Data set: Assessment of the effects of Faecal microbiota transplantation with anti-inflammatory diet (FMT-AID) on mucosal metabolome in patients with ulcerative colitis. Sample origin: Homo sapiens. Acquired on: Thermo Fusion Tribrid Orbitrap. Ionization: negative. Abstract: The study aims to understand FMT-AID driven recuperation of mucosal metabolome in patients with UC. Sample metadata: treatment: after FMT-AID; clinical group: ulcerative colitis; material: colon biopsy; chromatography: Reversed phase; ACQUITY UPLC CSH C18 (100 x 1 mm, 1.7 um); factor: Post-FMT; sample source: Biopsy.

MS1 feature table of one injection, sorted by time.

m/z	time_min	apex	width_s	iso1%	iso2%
672.9143	1.11	6.2e4	18	-	-
190.9732	1.11	6.1e4	12	-	-
779.0840	1.11	6.1e4	21	-	-
356.9877	1.11	6.1e4	26	-	-
178.9403	1.11	5.6e4	26	-	-
417.0215	1.11	5.5e4	32	-	-
407.9647	1.11	5.3e4	12	-	-
194.9416	1.11	5.3e4	23	-	-
295.8531	1.11	5.1e4	10	-	-
294.9282	1.11	4.7e4	18	-	-
496.0042	1.11	4.6e4	23	-	-
349.0228	1.11	4.6e4	9	-	-
194.9426	1.11	4.1e4	14	-	-
446.9484	1.11	3.8e4	28	-	-
579.0748	1.11	3.7e4	14	-	-
383.8095	1.11	3.6e4	14	-	-
605.8658	1.11	3.5e4	16	-	-
314.8967	1.11	3.2e4	18	-	-
467.0456	1.11	3.1e4	16	-	-
156.8658	1.14	2.2e5	28	-	-
259.0153	1.14	1.8e5	33	-	-
297.0152	1.14	1.7e5	30	-	-
424.9666	1.14	1.6e5	25	-	-
331.9484	1.14	1.2e5	10	-	-
116.0353	1.14	1.1e5	432	-	-
381.8125	1.14	1.0e5	28	-	-
197.8946	1.14	9.4e4	18	-	-
167.8367	1.14	9.3e4	21	-	-
221.9026	1.14	7.0e4	18	-	-
169.8336	1.14	6.4e4	23	-	-
308.9789	1.14	6.0e4	28	-	-
273.0387	1.14	5.6e4	47	-	-
293.8563	1.14	5.5e4	16	-	-
284.9786	1.14	3.5e4	26	-	-
357.0172	1.14	3.2e4	16	-	-
207.8115	1.17	2.1e5	26	-	-
144.9235	1.17	1.5e5	26	-	-
160.9410	1.17	1.4e5	32	-	-
211.8057	1.17	1.4e5	26	-	-
363.0341	1.17	1.2e5	18	-	-
276.9290	1.17	1.2e5	25	-	-
316.7077	1.17	1.1e5	19	-	-
526.9986	1.17	8.4e4	23	-	-
152.0353	1.17	7.1e4	9	-	-
138.8900	1.17	7.0e4	25	-	-
326.9804	1.17	7.0e4	35	-	-
389.9539	1.17	6.4e4	12	-	-
318.7049	1.17	6.1e4	32	-	-
159.9653	1.17	5.4e4	25	-	-
415.0270	1.17	5.4e4	14	-	-
286.8439	1.17	4.7e4	26	-	-
138.9801	1.17	4.5e4	42	-	-
333.8960	1.17	4.3e4	39	-	-
190.9519	1.17	3.8e4	37	-	-
306.9399	1.17	3.7e4	28	-	-
158.8629	1.17	3.5e4	21	-	-
210.8088	1.17	3.1e4	20	-	-
208.8118	1.17	3.1e4	21	-	-
164.9571	1.17	2.7e4	21	-	-
148.0438	1.19	2.1e5	9	-	-
560.0802	1.19	1.3e5	32	-	-
319.8121	1.19	1.2e5	34	-	-
459.0686	1.19	1.1e5	34	-	-
582.0757	1.19	1.1e5	12	-	-
296.9787	1.19	9.5e4	30	-	-
445.8887	1.19	7.7e4	37	-	-
438.9824	1.19	7.7e4	30	-	-
517.9996	1.19	6.9e4	11	-	-
314.7107	1.19	6.6e4	32	-	-
456.9258	1.19	6.2e4	28	-	-
266.9592	1.19	6.0e4	32	-	-
290.9455	1.19	5.7e4	37	-	-
298.9111	1.19	5.4e4	34	-	-
134.8916	1.19	5.1e4	26	-	-
680.0535	1.19	4.1e4	7	-	-
213.8028	1.19	3.0e4	16	-	-
558.9417	1.19	3.0e4	21	-	-
171.0065	1.22	1.3e5	35	-	-
459.0321	1.22	1.3e5	32	-	-
371.0158	1.22	1.3e5	37	-	-
287.9586	1.22	1.1e5	7	-	-
541.0356	1.22	8.6e4	42	-	-
399.0110	1.22	7.3e4	37	-	-
448.0871	1.22	4.2e4	21	-	-
290.7762	1.22	4.2e4	53	-	-
460.9645	1.22	3.9e4	32	-	-
208.9624	1.25	1.4e5	35	-	-
307.0487	1.25	7.5e4	9	-	-
194.9876	1.25	5.9e4	7	-	-
762.0634	1.25	4.7e4	9	-	-
363.9750	1.25	3.7e4	7	-	-
96.9719	1.25	2.4e4	18	-	-
215.8866	1.28	2.2e5	12	-	-
476.0760	1.28	1.8e5	11	-	-
664.0854	1.28	1.4e5	9	20	-
536.0972	1.28	1.4e5	11	-	-
161.0264	1.28	1.0e5	11	-	-
146.9831	1.28	1.0e5	11	-	-
613.1622	1.28	9.8e4	7	-	-
524.0139	1.28	8.8e4	11	-	-
126.9982	1.28	8.6e4	9	-	-
114.0245	1.28	8.6e4	9	-	-
388.0596	1.28	7.2e4	12	-	-
498.1052	1.28	7.1e4	9	-	-
600.0093	1.28	6.8e4	9	-	-
272.0895	1.28	6.5e4	11	-	-
596.1188	1.28	6.0e4	11	-	-
621.9912	1.28	4.3e4	9	-	-
217.8835	1.28	3.6e4	7	-	-
426.0365	1.31	2.2e5	14	-	-
328.0593	1.31	2.1e5	14	-	-
406.0030	1.31	1.4e5	12	-	-
307.0754	1.31	8.8e4	11	-	-
338.0674	1.31	8.3e4	11	-	-
306.0878	1.31	6.9e4	9	-	-
588.0899	1.31	6.1e4	12	-	-
325.9919	1.31	5.6e4	11	-	-
134.8978	1.31	4.3e4	20	-	-
126.9802	1.31	3.9e4	42	-	-
653.1416	1.31	2.2e4	7	-	-
177.8370	1.31	2.1e4	26	-	-
444.0339	1.34	2.3e5	21	-	-
89.0262	1.34	9.9e4	9	-	-
164.8388	1.34	8.5e4	39	-	-
606.0885	1.34	8.0e4	21	-	-
150.8896	1.34	6.9e4	23	-	-
328.9381	1.34	6.5e4	32	-	-
136.9176	1.34	4.7e4	34	-	-
542.0114	1.34	4.2e4	14	-	-
347.9116	1.34	3.9e4	30	-	-
364.0365	1.34	3.8e4	9	-	-
607.1351	1.34	3.3e4	7	-	-
230.9445	1.34	2.6e4	23	-	-
450.8931	1.34	2.6e4	12	-	-
143.9704	1.34	2.4e4	18	-	-
190.8621	1.34	2.1e4	20	-	-
221.8347	1.37	1.9e5	39	-	-
377.0597	1.37	1.3e5	9	-	-
223.8318	1.37	1.2e5	37	-	-
288.7791	1.37	1.1e5	53	-	-
474.1062	1.37	8.7e4	9	-	-
525.0291	1.37	7.8e4	7	-	-
362.9759	1.37	7.1e4	7	-	-
200.9332	1.37	5.4e4	44	-	-
421.0066	1.37	5.0e4	40	-	-
348.9715	1.37	4.4e4	41	-	-
448.8968	1.37	4.0e4	25	-	-
296.9968	1.37	3.6e4	30	-	-
274.8878	1.37	3.2e4	18	-	-
430.9424	1.37	3.0e4	11	-	-
264.9892	1.40	1.4e5	12	-	-
359.0491	1.40	1.1e5	12	-	-
188.8663	1.40	8.6e4	34	-	-
134.8970	1.40	8.3e4	25	-	-
249.0556	1.40	7.7e4	18	-	-
383.8884	1.40	7.2e4	25	-	-
443.0470	1.40	5.2e4	11	-	-
288.9503	1.40	4.4e4	41	-	-
388.8932	1.40	3.1e4	20	-	-
206.8703	1.40	3.0e4	25	-	-
208.8671	1.40	2.3e4	18	-	-
468.0786	1.40	2.0e4	9	-	-
335.0504	1.43	2.0e5	12	-	-
156.9253	1.43	1.8e5	50	-	-
259.0166	1.43	1.0e5	9	-	-
419.8652	1.43	9.9e4	18	-	-
337.0202	1.43	9.8e4	14	-	-
397.0411	1.43	8.3e4	12	-	-
286.9806	1.43	7.8e4	11	-	-
268.9166	1.43	7.2e4	32	-	-
168.0183	1.43	7.1e4	12	-	-
385.8853	1.43	4.5e4	27	-	-
195.8214	1.43	4.0e4	18	-	-
514.0857	1.43	3.7e4	12	-	-
407.0608	1.43	3.3e4	9	-	-
199.7944	1.43	3.2e4	26	-	-
388.9594	1.43	3.1e4	21	-	-
332.9559	1.43	3.0e4	14	-	-
329.8334	1.43	2.6e4	16	-	-
436.9412	1.43	2.5e4	16	-	-
374.9409	1.43	2.5e4	12	-	-
139.0262	1.43	2.2e4	9	-	-
266.9470	1.46	2.1e5	12	-	-
131.0351	1.46	8.7e4	16	-	-
421.8622	1.46	8.2e4	19	-	-
367.0671	1.46	6.8e4	14	-	-
224.8430	1.46	4.6e4	35	-	-
310.9947	1.46	3.7e4	32	-	-
249.0036	1.46	3.4e4	9	-	-
346.9925	1.46	2.9e4	7	-	-
166.0132	1.46	2.7e4	9	-	-
392.9983	1.46	2.7e4	7	-	-
327.0108	1.46	2.5e4	20	-	-
389.8548	1.46	2.2e4	12	-	-
391.8518	1.46	2.1e4	9	-	-
199.7994	1.49	1.5e5	21	-	-
224.9801	1.49	1.4e5	12	-	-
180.9000	1.49	1.1e5	35	-	-
152.9959	1.49	9.8e4	51	-	-
286.9714	1.49	9.2e4	18	-	-
202.9979	1.49	7.5e4	12	-	-
313.0451	1.49	7.5e4	48	-	-
197.0323	1.49	7.4e4	14	-	-
362.9875	1.49	5.6e4	18	-	-
243.0281	1.49	5.2e4	48	-	-
118.9484	1.49	5.0e4	41	-	-
254.1169	1.49	4.1e4	14	-	-
216.9194	1.49	4.0e4	72	-	-
210.9108	1.49	3.8e4	25	-	-
226.9772	1.49	3.7e4	9	-	-
378.9729	1.49	3.2e4	12	-	-
150.8897	1.49	3.0e4	28	-	-
386.8967	1.49	3.0e4	12	-	-
399.9757	1.49	2.7e4	25	-	-
204.9890	1.49	2.6e4	14	-	-
331.8302	1.49	2.4e4	9	-	-
201.8070	1.49	2.2e4	12	-	-
295.8534	1.49	2.1e4	12	-	-
344.0765	1.49	2.0e4	16	-	-
211.0015	1.52	1.9e5	51	-	-
116.9514	1.52	1.5e5	46	-	-
140.0119	1.52	1.2e5	35	-	-
135.0337	1.52	1.0e5	9	-	-
92.0254	1.52	1.0e5	11	-	-
199.8092	1.52	1.0e5	18	-	-
185.0221	1.52	9.4e4	32	-	-
135.0352	1.52	8.7e4	7	-	-
217.0137	1.52	7.8e4	9	-	-
226.9498	1.52	7.1e4	16	-	-
233.0085	1.52	6.1e4	9	-	-
298.9637	1.52	5.9e4	25	-	-
312.9497	1.52	3.0e4	12	-	-
80.9168	1.52	2.8e4	33	-	-
288.9683	1.52	2.5e4	11	-	-
236.8879	1.52	2.5e4	11	-	-
254.9815	1.52	2.1e4	14	-	-
234.9570	1.55	2.0e5	11	-	-
166.8351	1.55	1.5e5	16	-	-
138.9334	1.55	1.0e5	18	-	-
290.9201	1.55	5.4e4	12	-	-
146.8669	1.55	5.2e4	19	-	-
428.0393	1.55	4.8e4	21	-	-
181.0369	1.55	4.8e4	12	-	-
140.9305	1.55	4.4e4	19	-	-
151.0263	1.55	3.9e4	11	-	-
297.8707	1.55	3.9e4	12	-	-
192.9903	1.55	3.8e4	11	-	-
172.0050	1.55	3.2e4	9	-	-
217.0830	1.55	3.1e4	18	-	-
305.9027	1.55	3.0e4	7	-	-
247.0243	1.55	2.9e4	7	-	-
197.7886	1.55	2.8e4	21	-	-
163.8397	1.55	2.4e4	23	-	-
229.0487	1.55	2.3e4	58	-	-
318.9974	1.55	2.1e4	26	-	-
272.0007	1.58	8.4e4	56	-	-
168.9440	1.58	7.6e4	16	-	-
250.9490	1.58	6.3e4	14	-	-
358.0090	1.58	4.4e4	14	-	-
295.8737	1.58	4.3e4	11	-	-
386.0873	1.58	4.1e4	34	-	-
252.9463	1.58	4.0e4	14	-	-
78.9188	1.58	2.9e4	30	-	-
273.9670	1.58	2.4e4	23	-	-
203.1036	1.58	2.4e4	9	-	-
198.9694	1.58	2.3e4	21	-	-
286.9260	1.61	1.5e5	14	-	-
288.9231	1.61	1.3e5	14	-	-
168.8321	1.61	7.1e4	21	-	-
144.8698	1.61	6.3e4	16	-	-
161.8424	1.61	5.3e4	25	-	-
146.9620	1.61	4.3e4	39	-	-
172.8714	1.61	3.6e4	25	-	-
110.8991	1.61	1.8e4	18	-	-
178.8590	1.61	1.5e4	10	-	-
199.8002	1.64	2.3e5	7	-	-
404.0156	1.64	1.5e5	23	-	-
300.0404	1.64	1.4e5	67	-	-
166.8367	1.64	1.1e5	12	-	-
256.9970	1.64	9.1e4	23	-	-
96.9222	1.64	6.4e4	23	-	-
294.0298	1.64	6.3e4	44	-	-
406.0129	1.64	4.6e4	18	-	-
173.4691	1.64	4.4e4	14	-	-
152.8838	1.64	4.3e4	21	-	-
108.9020	1.64	4.0e4	19	-	-
114.0197	1.64	3.5e4	163	-	-
258.9943	1.64	3.2e4	23	-	-
427.8783	1.64	2.2e4	21	-	-
140.9181	1.64	2.1e4	18	-	-
154.8986	1.67	1.3e5	23	-	-
243.7558	1.67	9.9e4	21	-	-
156.8957	1.67	9.5e4	21	-	-
337.0566	1.67	9.2e4	28	-	-
239.7609	1.67	6.9e4	32	-	-
613.1419	1.67	6.3e4	25	-	-
287.0528	1.67	6.2e4	53	-	-
158.8469	1.67	5.8e4	32	-	-
310.1029	1.67	4.2e4	10	-	-
211.8744	1.67	3.6e4	23	-	-
176.8845	1.67	3.5e4	25	-	-
118.9327	1.67	3.5e4	151	-	-
212.8871	1.67	3.5e4	25	-	-
188.8567	1.67	3.4e4	25	-	-
159.8453	1.67	3.4e4	21	-	-
195.0012	1.67	3.1e4	21	-	-
138.9209	1.67	3.0e4	19	-	-
347.0539	1.67	2.9e4	21	-	-
506.8988	1.67	2.8e4	16	-	-
508.8958	1.67	2.7e4	18	-	-
156.9160	1.67	2.7e4	23	-	-
245.7528	1.67	2.4e4	19	-	-
607.0794	1.67	2.0e4	10	-	-
177.8601	1.67	1.9e4	12	-	-
217.8541	1.67	1.9e4	16	-	-
465.8518	1.67	1.7e4	12	-	-
404.6560	1.67	1.7e4	10	-	-
199.7995	1.69	1.9e5	26	-	-
195.8184	1.69	1.5e5	32	-	-
166.8357	1.69	1.3e5	23	-	-
241.7584	1.69	1.3e5	25	-	-
445.9824	1.69	5.1e4	32	-	-
201.7964	1.69	3.8e4	26	-	-
128.0323	1.69	3.7e4	7	-	-
444.0245	1.69	3.4e4	26	-	-
262.7649	1.69	3.0e4	18	-	-
201.7975	1.69	2.9e4	23	-	-
187.1091	1.69	2.7e4	16	-	-
382.9853	1.69	2.0e4	19	-	-
197.8246	1.69	2.0e4	18	-	-
290.0889	1.69	1.9e4	30	-	-
201.8706	1.69	1.7e4	19	-	-
211.0492	1.69	1.6e4	7	-	-
413.6511	1.72	2.3e5	10	-	-
197.8145	1.72	2.2e5	10	-	-
295.7369	1.72	1.4e5	14	17	-
197.8162	1.72	1.2e5	14	-	-
417.6454	1.72	6.5e4	10	-	-
293.0668	1.72	5.1e4	10	-	-
197.8192	1.72	4.9e4	12	-	-
231.9997	1.72	4.2e4	21	-	-
197.7923	1.72	3.7e4	9	-	-
153.8710	1.72	3.0e4	12	-	-
195.7970	1.72	2.9e4	21	-	-
195.8293	1.72	2.5e4	21	-	-
208.8250	1.72	2.4e4	17	-	-
130.8783	1.72	1.6e4	9	-	-
297.7339	1.75	2.0e5	14	14	42
415.6480	1.75	1.7e5	10	-	-
439.6854	1.75	1.2e5	12	-	-
441.6824	1.75	1.1e5	12	-	-
199.8105	1.75	1.1e5	14	-	-
174.8874	1.75	1.1e5	28	-	-
443.6794	1.75	9.6e4	12	-	-
409.6571	1.75	8.9e4	10	-	-
380.9883	1.75	6.4e4	21	-	-
353.8593	1.75	6.3e4	16	-	-
216.8542	1.75	6.1e4	37	-	-
199.8124	1.75	5.5e4	12	-	-
243.7910	1.75	5.2e4	28	-	-
437.6886	1.75	5.2e4	10	-	-
221.8255	1.75	4.1e4	26	-	-
445.6766	1.75	3.9e4	9	-	-
260.7680	1.75	3.5e4	12	-	-
223.8223	1.75	3.3e4	25	-	-
201.8083	1.75	2.5e4	18	-	-
210.0175	1.75	2.1e4	10	-	-
469.7140	1.75	1.9e4	7	-	-
199.8140	1.75	1.9e4	18	-	-
315.8854	1.78	2.2e5	17	-	-
317.8824	1.78	1.4e5	17	-	-
154.9189	1.78	9.6e4	26	-	-
166.0092	1.78	8.4e4	14	-	-
105.0194	1.78	7.5e4	28	-	-
128.0378	1.78	7.2e4	16	-	-
351.8622	1.78	5.1e4	17	-	-
250.9759	1.78	4.0e4	26	-	-
475.0999	1.78	3.3e4	14	-	-
243.9530	1.78	3.1e4	11	-	-
319.8796	1.78	2.9e4	11	-	-
337.8676	1.78	2.8e4	12	-	-
127.8738	1.78	1.9e4	17	-	-
163.8470	1.81	1.5e5	23	-	-
226.0126	1.81	1.2e5	19	-	-
159.8602	1.81	8.0e4	23	-	-
211.8312	1.81	7.3e4	11	-	-
206.8402	1.81	4.4e4	28	-	-
181.8391	1.81	4.1e4	28	-	-
310.9794	1.81	3.8e4	37	-	-
124.8913	1.81	3.6e4	26	-	-
270.9610	1.81	3.5e4	18	-	-
282.9170	1.81	3.4e4	19	-	-
129.0323	1.81	3.3e4	18	-	-
170.8709	1.81	2.9e4	25	-	-
173.0934	1.81	2.4e4	10	-	-
128.8814	1.81	2.3e4	19	-	-
255.9091	1.81	2.2e4	9	-	-
284.9129	1.81	1.9e4	9	-	-
214.9884	1.84	2.2e5	11	-	-
125.8733	1.84	2.0e5	26	-	-
